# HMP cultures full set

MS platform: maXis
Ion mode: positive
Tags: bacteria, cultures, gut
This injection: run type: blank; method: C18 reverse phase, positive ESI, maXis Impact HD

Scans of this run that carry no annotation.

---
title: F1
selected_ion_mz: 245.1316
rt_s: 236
mz: [98.063, 107.080, 110.074, 110.974, 120.076, 124.087, 131.050, 135.090, 153.067, 154.076, 160.046, 169.060, 205.103, 245.133]
intensity: [153, 92, 129, 142, 448, 98, 95, 105, 156, 146, 153, 122, 102, 1000]

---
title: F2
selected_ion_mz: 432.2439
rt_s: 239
mz: [83.047, 85.032, 105.067, 107.088, 119.087, 120.092, 129.057, 135.083, 147.065, 227.106, 275.102, 281.146, 371.212, 415.202]
intensity: [60, 80, 80, 134, 1000, 104, 169, 454, 73, 84, 65, 110, 88, 82]

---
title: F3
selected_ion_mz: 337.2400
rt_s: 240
mz: [116.082, 119.093, 144.120, 147.075, 211.152, 226.133, 243.113, 279.101, 289.224, 291.240, 331.120, 334.177, 335.217, 337.241]
intensity: [74, 72, 65, 72, 81, 72, 74, 111, 111, 68, 91, 113, 72, 1000]

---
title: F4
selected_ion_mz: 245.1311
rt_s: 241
mz: [86.092, 98.969, 120.083, 122.107, 149.064, 154.074, 160.121, 181.094, 208.179, 221.028, 223.087, 226.187, 236.088, 245.133]
intensity: [88, 95, 699, 101, 105, 159, 101, 101, 98, 84, 132, 125, 98, 1000]

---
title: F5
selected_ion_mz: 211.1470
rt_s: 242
mz: [84.958, 86.096, 98.064, 110.067, 138.129, 139.076, 153.066, 154.076, 156.154, 170.019, 183.149, 195.083, 195.157, 211.147]
intensity: [28, 145, 78, 20, 59, 22, 16, 78, 18, 21, 74, 20, 21, 1000]

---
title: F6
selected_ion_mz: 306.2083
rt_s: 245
mz: [86.110, 138.119, 142.001, 150.059, 193.136, 197.125, 208.034, 216.157, 226.107, 250.129, 267.145, 272.075, 304.246, 306.205]
intensity: [93, 105, 113, 121, 121, 134, 97, 97, 93, 146, 150, 117, 113, 1000]

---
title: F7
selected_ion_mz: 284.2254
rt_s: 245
mz: [79.054, 86.098, 87.098, 108.090, 132.103, 133.106, 135.118, 153.122, 153.161, 173.069, 241.117, 253.136, 253.202, 284.222]
intensity: [35, 786, 31, 37, 1000, 98, 178, 44, 37, 32, 41, 39, 34, 129]

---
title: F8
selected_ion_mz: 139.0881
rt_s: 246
mz: [82.067, 83.060, 110.077, 121.078, 139.088]
intensity: [57, 54, 52, 288, 1000]

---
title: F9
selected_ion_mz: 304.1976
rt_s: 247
mz: [83.087, 95.088, 104.053, 120.067, 133.034, 145.105, 150.061, 151.066, 155.147, 188.080, 210.186, 256.191, 258.188, 302.294]
intensity: [38, 56, 492, 60, 151, 53, 1000, 128, 86, 49, 67, 98, 41, 72]

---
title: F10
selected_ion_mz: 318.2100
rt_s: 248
mz: [79.054, 93.072, 107.088, 120.082, 121.088, 131.052, 135.121, 136.125, 149.062, 163.115, 166.088, 167.092, 197.109, 243.215]
intensity: [41, 101, 71, 917, 87, 52, 64, 41, 42, 46, 1000, 128, 33, 32]

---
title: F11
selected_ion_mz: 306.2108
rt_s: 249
mz: [85.083, 104.047, 111.046, 120.082, 121.076, 123.043, 150.061, 165.048, 166.088, 170.998, 183.033, 259.208, 272.158, 287.202]
intensity: [99, 142, 103, 830, 156, 96, 287, 106, 1000, 106, 138, 117, 99, 106]

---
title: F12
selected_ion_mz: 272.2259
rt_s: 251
mz: [85.103, 118.087, 137.140, 139.088, 140.983, 155.147, 161.082, 179.076, 211.101, 212.110, 212.136, 229.092, 248.206, 268.107]
intensity: [137, 1000, 193, 127, 127, 255, 170, 179, 137, 165, 151, 193, 222, 193]

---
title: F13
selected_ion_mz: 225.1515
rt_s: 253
mz: [86.096, 97.983, 133.059, 142.984, 159.950, 166.098, 167.100, 179.117, 200.972, 202.046, 207.142, 208.144, 212.082, 225.152]
intensity: [112, 132, 151, 137, 146, 161, 156, 102, 161, 141, 844, 171, 122, 1000]

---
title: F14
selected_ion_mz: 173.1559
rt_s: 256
mz: [75.046, 88.026, 89.063, 101.057, 103.077, 104.081, 117.090, 131.087, 131.107, 135.121, 136.067, 150.030, 151.129, 173.156]
intensity: [84, 81, 267, 58, 290, 93, 255, 58, 88, 104, 91, 67, 93, 1000]

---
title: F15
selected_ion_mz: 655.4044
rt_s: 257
mz: [321.187, 322.191, 339.198, 340.199]
intensity: [366, 79, 1000, 176]

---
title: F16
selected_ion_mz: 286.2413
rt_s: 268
mz: [85.102, 86.098, 95.088, 132.104, 133.105, 155.148]
intensity: [57, 591, 34, 1000, 73, 117]

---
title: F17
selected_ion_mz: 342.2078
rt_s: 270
mz: [84.081, 86.100, 121.077, 124.078, 129.109, 150.980, 156.083, 188.067, 189.977, 223.157, 251.157, 317.103, 340.205, 342.208]
intensity: [56, 54, 58, 56, 63, 54, 51, 45, 47, 47, 45, 47, 127, 1000]

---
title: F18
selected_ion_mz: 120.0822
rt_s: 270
mz: [91.056, 103.055, 105.040, 105.079, 111.014, 120.082]
intensity: [68, 165, 57, 53, 37, 1000]

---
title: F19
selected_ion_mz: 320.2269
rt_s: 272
mz: [120.083, 121.081, 155.144, 156.088, 161.120, 166.087, 167.091, 199.148, 265.145, 266.167, 273.210, 281.082, 300.196, 318.179]
intensity: [1000, 118, 168, 50, 50, 844, 97, 55, 53, 74, 58, 82, 53, 82]

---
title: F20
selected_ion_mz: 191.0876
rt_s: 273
mz: [104.043, 110.072, 123.116, 149.930, 164.056, 165.073, 168.061, 175.095, 176.063, 189.076, 191.089]
intensity: [124, 106, 71, 60, 85, 50, 113, 53, 78, 312, 1000]

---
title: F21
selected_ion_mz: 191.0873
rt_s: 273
mz: [121.968, 122.085, 133.099, 137.073, 160.099, 165.070, 175.101, 185.045, 187.053, 189.073, 191.085]
intensity: [78, 120, 36, 97, 84, 178, 78, 87, 61, 495, 1000]

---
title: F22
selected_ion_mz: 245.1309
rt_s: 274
mz: [98.058, 119.086, 120.082, 150.969, 154.072, 174.102, 181.099, 187.008, 199.001, 201.138, 211.151, 212.099, 217.128, 245.131]
intensity: [240, 133, 944, 137, 167, 155, 227, 137, 137, 129, 150, 142, 155, 1000]

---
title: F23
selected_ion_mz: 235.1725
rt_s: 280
mz: [83.061, 84.961, 93.051, 125.061, 126.057, 133.061, 148.072, 152.038, 152.104, 168.054, 171.905, 179.101, 235.171]
intensity: [51, 114, 94, 106, 125, 90, 75, 114, 90, 98, 102, 212, 1000]

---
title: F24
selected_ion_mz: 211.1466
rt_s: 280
mz: [83.061, 84.962, 86.099, 98.061, 114.093, 138.129, 143.997, 153.065, 154.073, 170.956, 187.021, 187.077, 202.049, 211.147]
intensity: [23, 18, 214, 121, 20, 58, 37, 32, 39, 18, 20, 30, 35, 1000]

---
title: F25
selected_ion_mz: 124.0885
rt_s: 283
mz: [81.039, 84.964, 89.940, 98.940, 101.948, 124.087]
intensity: [92, 148, 56, 68, 71, 1000]

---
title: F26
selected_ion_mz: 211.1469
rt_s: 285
mz: [84.962, 86.098, 87.097, 98.060, 109.105, 114.093, 118.066, 138.129, 139.127, 154.075, 154.095, 155.156, 183.150, 211.147]
intensity: [21, 126, 42, 37, 13, 37, 16, 26, 14, 17, 19, 15, 95, 1000]

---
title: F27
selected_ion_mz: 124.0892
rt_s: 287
mz: [85.081, 101.033, 105.012, 113.964, 116.974, 124.088]
intensity: [79, 166, 47, 126, 95, 1000]

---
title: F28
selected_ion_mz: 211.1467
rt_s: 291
mz: [86.097, 98.059, 99.071, 109.102, 112.077, 122.105, 124.086, 135.015, 137.069, 139.132, 154.076, 183.159, 186.170, 211.147]
intensity: [187, 76, 34, 24, 26, 26, 24, 32, 25, 30, 42, 46, 25, 1000]

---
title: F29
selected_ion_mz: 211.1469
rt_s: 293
mz: [84.961, 86.097, 97.099, 98.062, 114.085, 135.088, 138.134, 139.150, 146.045, 154.075, 168.147, 183.156, 192.127, 211.147]
intensity: [26, 146, 17, 178, 23, 16, 24, 13, 15, 31, 14, 41, 16, 1000]

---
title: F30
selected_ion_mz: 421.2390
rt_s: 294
mz: [146.983, 203.048, 211.140, 221.058, 222.042, 230.116, 259.256, 285.117, 321.148, 322.153, 338.040, 408.221, 419.187, 421.238]
intensity: [51, 17, 11, 47, 8, 8, 8, 14, 126, 14, 8, 7, 79, 1000]

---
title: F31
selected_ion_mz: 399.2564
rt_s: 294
mz: [83.085, 98.986, 101.097, 119.089, 135.083, 150.110, 199.076, 200.081, 201.081, 253.997, 299.166, 300.165, 331.002, 399.252]
intensity: [65, 128, 293, 67, 40, 40, 1000, 63, 65, 72, 751, 63, 45, 169]

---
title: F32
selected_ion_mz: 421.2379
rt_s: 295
mz: [81.078, 104.051, 113.141, 118.076, 146.982, 203.046, 221.058, 225.023, 321.149, 322.151, 400.203, 419.189, 419.276, 421.238]
intensity: [7, 6, 7, 6, 52, 18, 18, 6, 172, 14, 6, 64, 6, 1000]

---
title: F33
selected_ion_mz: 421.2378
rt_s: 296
mz: [141.092, 146.983, 149.024, 221.058, 226.953, 319.937, 321.148, 322.149, 331.338, 337.238, 393.178, 418.729, 419.191, 421.238]
intensity: [18, 43, 19, 33, 11, 9, 153, 11, 12, 17, 9, 11, 44, 1000]

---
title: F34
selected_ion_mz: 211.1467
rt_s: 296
mz: [86.061, 86.097, 87.103, 98.061, 114.091, 127.988, 143.997, 154.077, 165.144, 171.112, 178.085, 183.155, 184.147, 211.146]
intensity: [21, 145, 29, 120, 61, 21, 18, 55, 21, 18, 21, 39, 35, 1000]

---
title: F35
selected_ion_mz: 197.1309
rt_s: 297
mz: [82.026, 84.058, 98.063, 110.072, 123.035, 124.108, 140.958, 144.069, 156.983, 157.890, 163.065, 169.137, 171.114, 197.131]
intensity: [28, 19, 46, 21, 23, 25, 33, 39, 22, 13, 18, 124, 24, 1000]

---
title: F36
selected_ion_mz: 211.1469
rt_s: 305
mz: [86.099, 87.096, 98.060, 110.071, 125.991, 126.970, 151.124, 153.056, 154.080, 155.151, 177.083, 184.153, 209.130, 211.147]
intensity: [122, 15, 25, 28, 15, 24, 22, 18, 71, 37, 21, 16, 30, 1000]

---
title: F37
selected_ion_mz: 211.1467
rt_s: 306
mz: [86.068, 86.098, 97.992, 113.075, 114.089, 127.009, 138.077, 138.124, 149.007, 154.076, 168.094, 183.148, 194.112, 211.147]
intensity: [22, 218, 20, 21, 42, 19, 20, 37, 23, 55, 23, 109, 28, 1000]

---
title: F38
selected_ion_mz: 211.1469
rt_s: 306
mz: [86.098, 91.053, 98.061, 125.977, 126.023, 127.085, 128.062, 138.129, 154.078, 155.156, 166.123, 183.153, 193.981, 211.148]
intensity: [206, 24, 125, 27, 27, 30, 35, 77, 35, 81, 68, 120, 22, 1000]

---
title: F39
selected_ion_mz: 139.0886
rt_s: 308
mz: [79.022, 97.075, 99.951, 109.080, 121.079, 122.084, 123.020, 139.089]
intensity: [89, 93, 96, 115, 226, 74, 41, 1000]

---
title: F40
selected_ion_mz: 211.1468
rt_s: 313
mz: [84.958, 86.098, 98.058, 110.069, 114.090, 138.130, 141.096, 154.075, 155.071, 168.138, 170.026, 183.151, 190.174, 211.146]
intensity: [21, 105, 77, 21, 30, 42, 26, 45, 31, 22, 22, 91, 24, 1000]

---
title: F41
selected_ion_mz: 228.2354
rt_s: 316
mz: [85.059, 86.097, 102.090, 110.029, 110.077, 116.110, 145.951, 146.024, 158.018, 180.887, 181.099, 182.106, 201.165, 228.237]
intensity: [62, 104, 75, 54, 50, 72, 60, 48, 62, 58, 456, 52, 54, 1000]

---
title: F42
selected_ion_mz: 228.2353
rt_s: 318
mz: [86.109, 110.072, 116.954, 116.967, 150.978, 154.160, 165.098, 167.187, 181.102, 185.074, 199.193, 211.110, 213.145, 228.235]
intensity: [68, 70, 65, 65, 61, 151, 75, 58, 263, 56, 56, 103, 100, 1000]

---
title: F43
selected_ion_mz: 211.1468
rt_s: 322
mz: [86.099, 87.038, 98.060, 110.059, 136.036, 138.127, 155.155, 169.076, 180.078, 180.953, 183.073, 183.149, 195.123, 211.147]
intensity: [134, 25, 61, 25, 25, 44, 25, 47, 34, 34, 25, 49, 28, 1000]

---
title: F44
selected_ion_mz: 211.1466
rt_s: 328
mz: [86.098, 98.061, 98.977, 99.061, 114.091, 138.132, 140.114, 142.061, 154.077, 156.078, 171.040, 183.149, 192.159, 211.146]
intensity: [118, 124, 16, 21, 16, 16, 18, 21, 21, 31, 16, 54, 19, 1000]

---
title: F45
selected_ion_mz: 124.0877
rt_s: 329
mz: [74.937, 84.047, 84.081, 84.962, 106.050, 115.966, 124.089]
intensity: [97, 76, 61, 69, 108, 61, 1000]

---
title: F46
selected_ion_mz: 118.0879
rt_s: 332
mz: [76.931, 78.983, 107.016, 118.088]
intensity: [87, 70, 87, 1000]

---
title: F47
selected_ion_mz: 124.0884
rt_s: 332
mz: [79.019, 92.002, 106.075, 124.087]
intensity: [107, 97, 100, 1000]

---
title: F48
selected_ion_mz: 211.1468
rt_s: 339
mz: [83.976, 86.098, 98.050, 98.068, 115.100, 125.990, 134.056, 138.132, 153.065, 154.070, 155.156, 164.968, 183.151, 211.147]
intensity: [33, 141, 34, 39, 32, 34, 34, 50, 59, 58, 34, 37, 57, 1000]

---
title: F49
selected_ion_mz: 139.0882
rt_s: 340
mz: [95.046, 97.991, 98.096, 109.079, 121.074, 123.056, 131.914, 139.086]
intensity: [115, 220, 156, 151, 367, 101, 151, 1000]

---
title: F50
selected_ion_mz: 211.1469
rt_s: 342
mz: [86.099, 98.025, 98.063, 113.084, 114.095, 115.093, 137.065, 138.130, 142.002, 154.073, 155.156, 167.154, 183.143, 211.148]
intensity: [46, 31, 92, 52, 25, 36, 26, 106, 20, 65, 44, 53, 80, 1000]

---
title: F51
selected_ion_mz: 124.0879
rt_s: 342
mz: [106.075, 124.088]
intensity: [70, 1000]

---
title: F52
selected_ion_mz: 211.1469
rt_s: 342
mz: [86.100, 87.102, 98.061, 100.074, 114.091, 138.130, 139.132, 154.078, 155.160, 162.954, 183.150, 191.035, 193.102, 211.145]
intensity: [23, 25, 189, 21, 55, 62, 20, 65, 58, 27, 111, 25, 20, 1000]

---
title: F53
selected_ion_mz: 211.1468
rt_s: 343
mz: [84.958, 86.098, 97.067, 98.060, 113.069, 138.131, 151.012, 154.073, 159.014, 183.153, 184.160, 194.915, 195.117, 211.147]
intensity: [14, 148, 20, 23, 17, 27, 15, 57, 17, 51, 30, 15, 17, 1000]

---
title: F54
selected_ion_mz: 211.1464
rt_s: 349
mz: [80.048, 86.099, 98.062, 136.930, 138.131, 141.129, 151.080, 153.074, 154.075, 155.157, 156.155, 183.149, 197.086, 211.148]
intensity: [21, 180, 76, 25, 78, 27, 21, 22, 42, 49, 26, 41, 24, 1000]

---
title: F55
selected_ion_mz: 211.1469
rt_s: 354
mz: [74.932, 86.098, 98.056, 109.105, 114.100, 125.992, 143.001, 146.063, 153.092, 153.926, 154.076, 155.088, 183.149, 211.147]
intensity: [21, 202, 28, 24, 39, 35, 22, 28, 24, 22, 51, 24, 43, 1000]

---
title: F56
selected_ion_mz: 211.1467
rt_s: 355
mz: [81.071, 86.098, 98.058, 111.118, 114.093, 138.129, 139.020, 154.059, 154.078, 155.079, 155.163, 184.152, 194.113, 211.145]
intensity: [30, 185, 28, 37, 65, 127, 28, 50, 26, 41, 29, 38, 34, 1000]

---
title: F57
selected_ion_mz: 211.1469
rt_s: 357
mz: [84.961, 86.080, 86.096, 98.044, 98.058, 110.057, 114.095, 134.109, 138.130, 155.089, 155.150, 183.127, 183.155, 211.147]
intensity: [22, 23, 172, 25, 71, 25, 28, 41, 75, 27, 32, 24, 46, 1000]

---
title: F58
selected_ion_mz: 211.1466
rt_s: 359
mz: [86.098, 87.100, 94.066, 97.097, 98.059, 114.095, 138.130, 154.079, 167.004, 183.123, 183.155, 193.078, 198.046, 211.146]
intensity: [199, 28, 24, 28, 72, 31, 89, 85, 25, 47, 63, 29, 25, 1000]

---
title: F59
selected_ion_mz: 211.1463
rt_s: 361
mz: [86.098, 97.042, 98.060, 99.054, 114.091, 138.131, 165.072, 165.094, 167.159, 168.987, 183.148, 194.123, 204.943, 211.146]
intensity: [115, 23, 43, 16, 36, 32, 14, 16, 22, 14, 48, 17, 26, 1000]

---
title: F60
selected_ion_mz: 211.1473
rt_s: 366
mz: [86.098, 87.095, 97.099, 114.093, 138.129, 139.132, 154.077, 155.155, 165.117, 166.125, 183.161, 189.072, 209.133, 211.148]
intensity: [40, 28, 26, 23, 62, 32, 117, 30, 26, 27, 39, 51, 26, 1000]

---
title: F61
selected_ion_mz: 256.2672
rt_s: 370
mz: [81.069, 88.077, 97.088, 111.085, 121.107, 129.099, 148.995, 151.047, 165.169, 170.021, 173.104, 176.101, 210.973, 256.265]
intensity: [74, 113, 55, 91, 91, 83, 74, 47, 113, 52, 63, 94, 52, 1000]

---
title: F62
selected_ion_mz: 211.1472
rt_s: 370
mz: [82.072, 86.098, 98.045, 98.063, 114.092, 115.097, 123.121, 138.122, 154.072, 155.139, 156.083, 178.997, 183.151, 211.147]
intensity: [23, 172, 22, 41, 105, 31, 24, 48, 55, 25, 31, 28, 20, 1000]

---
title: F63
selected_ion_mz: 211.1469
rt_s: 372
mz: [86.098, 86.951, 98.062, 110.068, 113.071, 114.095, 117.966, 138.125, 140.149, 154.078, 183.153, 191.044, 195.123, 211.147]
intensity: [139, 17, 38, 18, 16, 17, 19, 28, 29, 46, 75, 18, 18, 1000]

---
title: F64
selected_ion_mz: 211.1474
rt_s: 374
mz: [86.098, 98.063, 112.028, 114.096, 138.054, 138.129, 140.132, 147.094, 153.070, 154.077, 168.932, 183.150, 204.927, 211.147]
intensity: [232, 29, 14, 17, 13, 49, 11, 21, 13, 33, 26, 17, 13, 1000]

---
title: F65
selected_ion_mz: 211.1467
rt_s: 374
mz: [86.097, 91.050, 98.058, 109.075, 111.118, 128.033, 130.066, 138.127, 139.134, 154.080, 169.952, 183.153, 184.155, 211.147]
intensity: [168, 18, 60, 19, 18, 22, 18, 21, 21, 34, 19, 78, 18, 1000]

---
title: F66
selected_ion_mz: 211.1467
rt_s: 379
mz: [86.099, 98.061, 99.067, 99.094, 126.079, 132.058, 142.164, 148.062, 149.072, 154.078, 155.153, 165.143, 183.155, 211.147]
intensity: [118, 55, 18, 22, 21, 16, 20, 19, 27, 43, 18, 21, 32, 1000]

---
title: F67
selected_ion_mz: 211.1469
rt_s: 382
mz: [86.095, 87.099, 98.058, 124.116, 138.110, 138.132, 140.146, 145.016, 151.005, 154.075, 154.102, 183.147, 211.147]
intensity: [142, 38, 157, 23, 27, 73, 26, 20, 37, 55, 14, 82, 1000]

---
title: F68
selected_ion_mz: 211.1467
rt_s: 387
mz: [83.081, 85.107, 86.097, 98.062, 139.087, 143.128, 153.061, 154.074, 166.126, 179.010, 183.153, 192.065, 195.120, 211.147]
intensity: [19, 34, 74, 105, 31, 34, 19, 102, 26, 35, 93, 37, 25, 1000]

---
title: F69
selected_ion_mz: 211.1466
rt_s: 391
mz: [86.094, 87.093, 97.078, 98.061, 127.090, 138.130, 148.965, 154.077, 155.075, 156.140, 174.097, 183.155, 195.124, 211.147]
intensity: [158, 28, 26, 133, 25, 59, 34, 96, 30, 26, 48, 89, 23, 1000]

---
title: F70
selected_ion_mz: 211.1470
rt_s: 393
mz: [86.095, 98.062, 114.095, 132.069, 138.129, 151.041, 154.076, 166.129, 171.058, 183.148, 209.129, 211.146]
intensity: [135, 32, 52, 27, 69, 37, 79, 31, 36, 120, 56, 1000]

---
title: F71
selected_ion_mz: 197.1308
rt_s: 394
mz: [98.060, 99.082, 100.081, 109.031, 120.084, 135.086, 137.050, 154.074, 156.909, 169.138, 171.092, 181.090, 189.014, 197.133]
intensity: [30, 30, 32, 37, 33, 29, 28, 74, 30, 142, 34, 32, 40, 1000]

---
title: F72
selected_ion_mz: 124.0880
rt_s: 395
mz: [81.067, 115.968, 124.088]
intensity: [80, 89, 1000]

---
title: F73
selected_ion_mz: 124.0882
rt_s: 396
mz: [83.061, 102.945, 107.057, 115.969, 124.089]
intensity: [71, 41, 79, 41, 1000]

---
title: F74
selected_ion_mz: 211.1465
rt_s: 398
mz: [86.097, 98.060, 115.095, 123.085, 126.046, 127.089, 137.064, 138.128, 154.071, 155.066, 170.104, 183.152, 193.063, 211.146]
intensity: [120, 116, 45, 36, 38, 80, 38, 74, 99, 49, 43, 92, 36, 1000]

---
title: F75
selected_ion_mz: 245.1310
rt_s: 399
mz: [101.973, 120.081, 124.092, 148.082, 154.074, 163.074, 169.093, 181.104, 185.131, 189.126, 194.130, 200.157, 221.151, 245.134]
intensity: [81, 493, 177, 81, 151, 88, 81, 151, 88, 88, 121, 81, 92, 1000]

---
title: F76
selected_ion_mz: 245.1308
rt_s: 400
mz: [84.082, 98.060, 120.084, 124.085, 128.973, 131.049, 137.071, 156.067, 180.068, 185.133, 186.105, 212.144, 221.150, 245.130]
intensity: [213, 181, 233, 251, 80, 84, 84, 94, 91, 150, 87, 80, 80, 1000]

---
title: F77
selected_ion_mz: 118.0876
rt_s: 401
mz: [76.932, 104.935, 118.088]
intensity: [157, 44, 1000]

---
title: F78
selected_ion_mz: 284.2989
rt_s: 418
mz: [81.072, 88.074, 97.070, 117.961, 160.992, 188.120, 215.892, 225.051, 230.868, 241.280, 243.119, 246.268, 251.913, 284.302]
intensity: [81, 230, 68, 68, 68, 68, 75, 68, 99, 75, 109, 93, 90, 1000]

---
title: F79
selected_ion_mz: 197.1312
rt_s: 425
mz: [82.073, 85.945, 120.085, 125.069, 154.075, 169.131, 182.050, 197.131]
intensity: [59, 34, 107, 51, 113, 38, 47, 1000]

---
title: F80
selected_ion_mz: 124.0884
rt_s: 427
mz: [75.946, 83.060, 84.046, 106.074, 115.962, 124.089]
intensity: [49, 64, 69, 182, 47, 1000]

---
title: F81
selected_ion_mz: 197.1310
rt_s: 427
mz: [98.062, 129.108, 130.087, 141.140, 147.115, 153.071, 154.077, 155.059, 169.045, 169.137, 191.036, 197.131]
intensity: [316, 100, 58, 62, 55, 82, 69, 127, 65, 237, 48, 1000]

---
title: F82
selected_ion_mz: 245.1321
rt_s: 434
mz: [107.966, 120.078, 125.072, 149.946, 153.125, 158.960, 161.090, 163.089, 165.117, 181.098, 221.152, 229.110, 233.914, 245.132]
intensity: [105, 219, 134, 113, 113, 118, 101, 118, 235, 160, 134, 147, 177, 1000]

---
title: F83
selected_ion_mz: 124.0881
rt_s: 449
mz: [83.061, 107.069, 116.972, 124.089]
intensity: [71, 46, 54, 1000]

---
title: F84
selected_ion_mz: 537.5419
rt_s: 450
mz: [281.297, 282.237, 282.282, 283.286, 284.290, 299.311, 300.312, 520.537, 537.542]
intensity: [277, 37, 1000, 223, 40, 606, 186, 34, 432]

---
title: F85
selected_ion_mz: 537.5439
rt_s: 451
mz: [281.300, 282.281, 283.286, 299.310, 300.315, 537.539]
intensity: [299, 1000, 144, 396, 88, 244]

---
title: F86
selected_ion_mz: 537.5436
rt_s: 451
mz: [281.298, 282.282, 283.285, 299.309, 300.316, 537.542]
intensity: [348, 1000, 222, 635, 94, 449]

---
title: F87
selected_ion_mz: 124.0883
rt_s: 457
mz: [83.060, 84.057, 102.955, 108.061, 124.089]
intensity: [30, 31, 16, 21, 1000]

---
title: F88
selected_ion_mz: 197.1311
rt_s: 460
mz: [98.065, 120.073, 123.095, 124.115, 126.095, 154.075, 155.067, 164.118, 167.965, 169.139, 173.972, 174.900, 180.101, 197.130]
intensity: [63, 81, 68, 202, 81, 65, 91, 53, 55, 229, 53, 58, 43, 1000]

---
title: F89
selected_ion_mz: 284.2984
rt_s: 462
mz: [95.087, 97.103, 116.964, 154.072, 192.879, 203.163, 215.894, 230.901, 233.901, 243.894, 260.995, 261.900, 282.229, 284.300]
intensity: [83, 127, 97, 103, 83, 80, 87, 87, 70, 83, 87, 180, 73, 1000]

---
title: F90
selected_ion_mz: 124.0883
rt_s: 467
mz: [83.060, 109.997, 115.965, 124.089]
intensity: [27, 29, 15, 1000]

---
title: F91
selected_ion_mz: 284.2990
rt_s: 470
mz: [80.948, 86.098, 129.107, 145.105, 201.052, 233.899, 238.794, 243.891, 245.862, 255.125, 261.901, 263.889, 282.284, 284.299]
intensity: [65, 53, 75, 72, 80, 82, 43, 99, 58, 133, 174, 94, 101, 1000]
